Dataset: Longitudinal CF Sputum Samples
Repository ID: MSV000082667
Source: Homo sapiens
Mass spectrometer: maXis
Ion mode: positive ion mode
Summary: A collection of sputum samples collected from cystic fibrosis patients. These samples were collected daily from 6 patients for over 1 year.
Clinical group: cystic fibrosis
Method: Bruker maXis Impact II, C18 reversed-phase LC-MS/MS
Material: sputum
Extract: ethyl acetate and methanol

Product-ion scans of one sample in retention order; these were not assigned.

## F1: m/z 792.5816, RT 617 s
86.104 = 56
97.105 = 47
125.002 = 71
146.987 = 41
184.074 = 1000
185.076 = 62
589.552 = 42
605.547 = 314
606.553 = 151
609.511 = 44
733.515 = 86
734.520 = 62
735.544 = 73
788.614 = 41
789.604 = 48
790.546 = 54
792.580 = 160

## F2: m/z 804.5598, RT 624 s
146.981 = 212
164.006 = 159
179.017 = 62
184.075 = 1000
184.145 = 56
185.112 = 58
235.125 = 55
269.224 = 55
362.288 = 60
526.330 = 76
603.526 = 170
622.478 = 68
625.510 = 165
720.242 = 85
745.471 = 83
746.479 = 74
748.512 = 54
749.514 = 171
759.517 = 63
785.605 = 68
802.675 = 66
804.554 = 176

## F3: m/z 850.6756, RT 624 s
121.071 = 88
146.981 = 53
184.073 = 1000
185.074 = 138
234.170 = 77
350.291 = 61
397.391 = 81
645.621 = 64
721.486 = 50
789.498 = 47
792.605 = 49
848.645 = 49
850.671 = 118

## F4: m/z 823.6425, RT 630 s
146.982 = 48
164.998 = 50
184.074 = 1000
208.002 = 81
478.326 = 75
508.384 = 59
637.509 = 43
638.561 = 54
760.539 = 119
761.524 = 69
763.538 = 43
769.511 = 44
820.591 = 53
820.646 = 48

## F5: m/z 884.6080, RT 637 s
315.194 = 56
606.960 = 44
735.261 = 36
884.607 = 1000

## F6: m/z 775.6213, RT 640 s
184.074 = 1000
185.076 = 160
575.505 = 47
772.613 = 104

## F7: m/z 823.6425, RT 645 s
184.075 = 1000
185.076 = 87
186.074 = 83
195.142 = 97
255.087 = 91
337.160 = 51
479.325 = 54
612.545 = 68
756.552 = 62
760.522 = 97
807.569 = 60
820.571 = 54
820.623 = 103
821.525 = 60

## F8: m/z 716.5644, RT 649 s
125.005 = 92
182.089 = 42
184.072 = 1000
184.168 = 70
215.142 = 63
252.265 = 79
252.293 = 41
254.268 = 48
264.269 = 351
265.268 = 172
266.271 = 42
272.262 = 59
282.311 = 44
308.291 = 50
479.359 = 43
506.491 = 63
518.488 = 85
536.508 = 94
577.506 = 69
577.545 = 41
578.522 = 77
698.552 = 60

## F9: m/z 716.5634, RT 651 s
109.103 = 59
151.075 = 67
184.076 = 1000
185.073 = 65
197.180 = 67
221.221 = 63
264.269 = 251
282.269 = 62
291.151 = 48
353.298 = 58
378.271 = 51
410.303 = 52
529.479 = 59
536.496 = 42
577.524 = 197
713.306 = 47

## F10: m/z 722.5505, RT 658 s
86.103 = 28
107.088 = 26
137.101 = 28
143.007 = 27
164.005 = 27
177.108 = 31
184.075 = 360
265.252 = 37
279.266 = 41
291.229 = 25
311.146 = 22
330.279 = 35
337.271 = 49
351.290 = 23
364.269 = 48
561.522 = 25
584.521 = 31
679.488 = 21
681.479 = 62
719.517 = 24
720.606 = 36
722.548 = 1000

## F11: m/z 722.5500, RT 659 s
97.105 = 12
155.111 = 13
164.008 = 24
184.039 = 13
184.072 = 154
185.071 = 11
201.164 = 12
263.232 = 11
361.265 = 12
415.286 = 11
437.146 = 12
473.319 = 13
540.472 = 22
577.526 = 12
579.510 = 12
585.526 = 33
606.537 = 11
664.472 = 12
665.457 = 25
679.468 = 24
681.478 = 12
722.550 = 1000

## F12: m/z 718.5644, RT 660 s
86.103 = 55
164.006 = 86
184.073 = 1000
184.102 = 61
186.073 = 61
195.095 = 41
203.050 = 70
214.043 = 47
290.206 = 47
313.290 = 41
545.445 = 58
577.507 = 182
679.455 = 77

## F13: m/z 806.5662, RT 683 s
97.103 = 110
121.106 = 108
146.982 = 713
164.012 = 84
184.073 = 298
211.057 = 99
265.260 = 86
337.270 = 115
467.255 = 101
601.513 = 256
602.513 = 121
603.524 = 269
623.496 = 553
623.553 = 87
624.505 = 431
625.513 = 286
626.536 = 85
747.484 = 317
748.493 = 123
749.510 = 117
780.561 = 99
806.562 = 1000

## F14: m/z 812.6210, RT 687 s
86.099 = 80
184.075 = 1000
185.080 = 73
207.996 = 107
253.082 = 73
339.286 = 81
403.291 = 78
585.545 = 62
603.584 = 73
605.554 = 62
625.508 = 67
625.542 = 72
627.498 = 110
627.542 = 72
629.533 = 82
631.490 = 65
750.494 = 97
755.494 = 114
806.562 = 77
809.576 = 116
809.621 = 127
810.590 = 134

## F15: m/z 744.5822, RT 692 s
135.084 = 41
184.075 = 1000
339.306 = 44
385.266 = 105
605.548 = 68
606.568 = 47
683.495 = 60
703.464 = 53

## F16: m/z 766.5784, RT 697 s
108.112 = 41
146.983 = 116
164.012 = 137
164.997 = 71
169.805 = 44
184.076 = 1000
184.136 = 56
185.080 = 48
279.154 = 43
313.266 = 43
353.170 = 43
463.253 = 45
494.055 = 43
621.494 = 46
625.521 = 108
626.518 = 75
627.549 = 128
705.500 = 69
707.499 = 47
708.515 = 49
709.526 = 67
710.521 = 87

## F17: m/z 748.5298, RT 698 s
119.087 = 52
137.137 = 64
146.006 = 49
164.009 = 87
184.076 = 1000
185.081 = 67
266.288 = 128
337.264 = 55
361.274 = 50
364.261 = 47
385.275 = 400
526.842 = 58
605.549 = 123
608.508 = 50
611.526 = 58
706.490 = 55
709.378 = 358
709.526 = 61
710.388 = 114
746.551 = 55
746.615 = 66
748.535 = 57

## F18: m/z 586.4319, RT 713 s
167.077 = 58
253.101 = 62
283.311 = 101
307.240 = 59
342.208 = 56
343.232 = 79
362.178 = 58
366.400 = 61
401.311 = 54
418.246 = 311
419.252 = 120
471.251 = 54
473.405 = 54
473.933 = 61
474.308 = 1000
475.265 = 54
475.308 = 211
530.375 = 247
531.374 = 99

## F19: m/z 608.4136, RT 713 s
193.083 = 47
207.104 = 72
258.237 = 67
279.186 = 71
282.273 = 57
308.294 = 62
310.175 = 48
310.313 = 57
327.172 = 42
333.092 = 54
333.144 = 50
340.350 = 84
491.301 = 49
547.341 = 44
590.653 = 47
595.425 = 42
605.452 = 47
608.415 = 1000

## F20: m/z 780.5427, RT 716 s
104.109 = 59
117.097 = 54
120.968 = 53
123.115 = 50
146.985 = 489
164.992 = 65
184.072 = 1000
245.218 = 47
389.303 = 94
575.492 = 127
576.486 = 56
577.503 = 76
597.474 = 95
598.494 = 136
599.493 = 313
701.471 = 55
721.483 = 140
722.471 = 63
723.483 = 152
736.515 = 78
778.569 = 96
780.551 = 329

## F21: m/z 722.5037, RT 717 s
120.974 = 118
123.046 = 83
161.131 = 82
164.010 = 535
184.071 = 1000
209.189 = 72
226.186 = 76
266.245 = 73
269.134 = 70
279.261 = 129
415.374 = 73
439.235 = 84
540.470 = 84
561.532 = 74
583.506 = 83
604.535 = 88
605.533 = 100
664.456 = 77
679.456 = 301
681.465 = 104
719.551 = 73
722.501 = 210

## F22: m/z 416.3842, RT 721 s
122.095 = 145
150.091 = 224
152.109 = 53
209.078 = 74
212.064 = 75
215.155 = 129
249.102 = 71
280.196 = 62
282.021 = 83
319.223 = 61
414.380 = 83
416.384 = 1000

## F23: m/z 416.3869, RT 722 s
122.107 = 55
143.070 = 51
150.089 = 70
165.008 = 64
166.058 = 59
217.158 = 59
313.214 = 75
317.209 = 56
402.160 = 63
416.385 = 1000

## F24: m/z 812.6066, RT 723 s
135.124 = 65
146.981 = 145
159.118 = 49
184.074 = 1000
185.079 = 256
186.088 = 60
207.997 = 46
267.112 = 53
461.194 = 56
571.563 = 56
577.142 = 50
609.525 = 47
625.522 = 179
628.552 = 76
633.500 = 46
674.507 = 59
749.509 = 79
750.508 = 103
751.555 = 70
808.563 = 93
810.492 = 81
810.586 = 191

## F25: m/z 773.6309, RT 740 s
164.011 = 80
184.074 = 1000
185.086 = 61
385.291 = 44
711.502 = 57
727.478 = 64
770.514 = 67
771.511 = 48

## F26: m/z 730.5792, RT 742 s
79.059 = 61
97.067 = 76
109.106 = 68
137.059 = 62
146.982 = 86
176.154 = 79
184.072 = 1000
295.159 = 71
295.328 = 62
306.296 = 60
317.208 = 64
337.278 = 85
339.288 = 550
340.295 = 102
343.185 = 84
347.296 = 61
392.285 = 68
473.034 = 62
586.541 = 69
589.560 = 127
683.491 = 72
727.528 = 70

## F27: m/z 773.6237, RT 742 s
164.010 = 90
184.074 = 1000
279.276 = 50
385.263 = 49
631.570 = 72
711.515 = 44
729.454 = 45
731.481 = 50
732.500 = 56
770.530 = 48
770.581 = 67
770.636 = 42
771.505 = 57

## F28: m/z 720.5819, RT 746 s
121.106 = 58
139.117 = 71
146.007 = 64
164.012 = 61
179.179 = 52
184.072 = 1000
186.076 = 55
186.123 = 60
191.182 = 52
222.082 = 58
377.259 = 50
443.245 = 49
462.296 = 79
467.728 = 49
540.458 = 80
561.519 = 51
578.527 = 58
585.303 = 61
587.454 = 55
679.458 = 152
681.487 = 121
718.529 = 55

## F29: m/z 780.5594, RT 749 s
86.101 = 75
146.990 = 60
164.991 = 148
184.075 = 1000
184.122 = 72
232.129 = 75
380.202 = 66
388.317 = 64
575.496 = 64
576.549 = 149
577.521 = 108
578.514 = 67
597.491 = 167
598.489 = 102
599.518 = 97
631.340 = 61
637.566 = 64
721.488 = 192
722.489 = 173
723.498 = 172
724.477 = 86
780.564 = 349

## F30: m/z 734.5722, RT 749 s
86.103 = 60
184.075 = 1000
185.078 = 119
191.181 = 44
209.083 = 46
293.294 = 49
307.147 = 43
339.294 = 50
340.299 = 46
381.195 = 65
397.178 = 40
429.220 = 46
431.241 = 46
476.402 = 53
496.362 = 76
554.873 = 52
591.561 = 45
601.367 = 46
731.292 = 44
734.564 = 122

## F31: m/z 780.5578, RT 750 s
82.076 = 67
86.101 = 52
124.998 = 62
137.097 = 57
146.984 = 237
184.075 = 1000
197.072 = 51
337.280 = 83
364.232 = 59
389.293 = 82
566.376 = 58
575.521 = 72
577.506 = 85
584.304 = 53
597.484 = 157
598.488 = 83
599.502 = 61
637.569 = 81
721.483 = 128
722.488 = 109
723.499 = 268
725.489 = 57

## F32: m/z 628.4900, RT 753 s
189.048 = 59
207.105 = 66
243.124 = 70
251.131 = 65
265.271 = 55
267.121 = 124
285.226 = 61
295.146 = 49
303.033 = 76
309.168 = 45
356.068 = 54
413.353 = 52
439.191 = 46
489.268 = 54
560.501 = 1000
561.506 = 223
562.504 = 47

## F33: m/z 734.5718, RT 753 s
151.038 = 64
173.095 = 57
175.141 = 69
184.076 = 1000
274.157 = 47
289.134 = 51
327.172 = 51
349.231 = 52
363.274 = 66
405.216 = 44
437.237 = 64
559.430 = 46
590.540 = 57
591.573 = 125
667.519 = 124
668.499 = 47
668.563 = 46
725.558 = 45
731.425 = 55
732.176 = 66

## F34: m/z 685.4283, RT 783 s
120.968 = 86
177.121 = 91
247.056 = 139
365.180 = 61
389.256 = 73
397.143 = 49
406.188 = 68
431.277 = 57
439.192 = 54
443.178 = 50
495.249 = 88
640.428 = 59
665.449 = 90
681.566 = 57
685.431 = 1000

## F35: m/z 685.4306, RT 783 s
123.138 = 67
164.009 = 41
191.098 = 67
247.257 = 47
281.062 = 40
297.276 = 46
303.156 = 44
314.166 = 41
357.121 = 45
391.232 = 41
403.164 = 63
427.189 = 51
429.321 = 50
494.302 = 50
497.271 = 57
559.489 = 42
610.397 = 81
664.438 = 40
665.464 = 42
666.440 = 44
667.524 = 78
685.428 = 1000

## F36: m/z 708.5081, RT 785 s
181.084 = 49
184.075 = 631
207.103 = 70
281.140 = 53
341.308 = 99
361.264 = 98
439.197 = 49
451.439 = 76
454.259 = 76
495.267 = 244
496.274 = 183
537.226 = 71
551.326 = 488
552.335 = 176
553.333 = 117
587.534 = 54
607.281 = 54
607.391 = 1000
608.398 = 368
609.407 = 82
663.449 = 718
664.446 = 202

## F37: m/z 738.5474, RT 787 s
83.052 = 97
85.103 = 72
117.077 = 111
151.116 = 74
164.010 = 115
184.076 = 1000
185.075 = 94
195.098 = 73
293.279 = 76
337.273 = 65
373.195 = 95
534.522 = 92
537.534 = 71
554.884 = 74
599.505 = 77
668.510 = 82
680.494 = 84
681.502 = 128
683.502 = 101
697.488 = 86
736.554 = 66
738.552 = 93

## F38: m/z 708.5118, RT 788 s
184.075 = 493
185.081 = 78
251.123 = 49
439.198 = 133
440.201 = 43
495.265 = 862
496.264 = 227
551.329 = 940
552.330 = 486
563.527 = 41
607.389 = 1000
608.397 = 400
609.411 = 112
663.453 = 528
664.455 = 316
665.458 = 44

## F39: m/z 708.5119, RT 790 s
184.075 = 1000
185.078 = 73
439.201 = 72
495.266 = 700
496.267 = 161
551.328 = 980
552.328 = 261
553.325 = 72
607.391 = 843
608.393 = 387
609.409 = 94
663.453 = 684
664.459 = 458
665.453 = 56

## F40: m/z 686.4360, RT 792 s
143.103 = 13
184.070 = 38
221.116 = 16
273.168 = 17
281.956 = 16
335.221 = 17
399.242 = 14
423.092 = 18
497.264 = 30
498.287 = 11
503.290 = 13
543.488 = 19
553.341 = 25
567.321 = 17
607.024 = 12
610.367 = 16
667.458 = 12
686.435 = 1000

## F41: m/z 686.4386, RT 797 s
93.068 = 44
113.063 = 37
144.115 = 36
184.077 = 241
230.144 = 37
316.773 = 34
321.122 = 36
327.234 = 39
371.175 = 37
395.125 = 33
457.258 = 40
494.275 = 46
496.251 = 40
497.278 = 75
553.335 = 38
558.261 = 40
559.213 = 54
569.390 = 53
610.380 = 37
629.428 = 39
666.464 = 53
686.433 = 1000

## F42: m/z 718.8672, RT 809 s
84.085 = 115
86.101 = 355
102.057 = 102
110.075 = 396
120.082 = 292
129.107 = 136
167.121 = 104
181.101 = 103
184.072 = 1000
189.090 = 98
215.138 = 245
233.135 = 96
246.173 = 110
251.147 = 118
266.915 = 100
268.167 = 135
286.170 = 128
339.282 = 111
538.216 = 137
605.543 = 142
641.335 = 121
649.183 = 94

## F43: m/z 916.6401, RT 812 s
86.098 = 305
120.084 = 441
187.106 = 225
204.085 = 257
286.177 = 1000
312.191 = 286
526.805 = 261
581.216 = 237
605.550 = 477
750.904 = 232
768.809 = 242
784.349 = 257
787.895 = 237
790.998 = 225
821.680 = 230
860.657 = 261
866.245 = 247
869.147 = 245
873.032 = 293
891.511 = 523
901.078 = 291
913.141 = 300

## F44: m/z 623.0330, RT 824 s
126.001 = 175
155.118 = 124
185.957 = 143
193.039 = 123
222.966 = 143
258.907 = 135
260.084 = 142
393.978 = 183
394.831 = 116
403.815 = 157
429.710 = 133
435.916 = 158
439.804 = 135
446.267 = 127
475.990 = 240
477.996 = 281
496.915 = 128
540.004 = 1000
542.022 = 122
558.017 = 370
564.383 = 146
623.030 = 787

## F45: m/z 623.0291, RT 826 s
136.061 = 259
198.885 = 224
268.987 = 184
286.967 = 205
330.992 = 184
331.952 = 322
363.285 = 227
389.096 = 205
393.983 = 357
398.324 = 224
412.408 = 233
415.976 = 257
432.500 = 216
436.835 = 233
477.995 = 416
485.759 = 189
498.773 = 262
540.011 = 816
540.993 = 373
562.985 = 276
565.396 = 186
623.027 = 1000
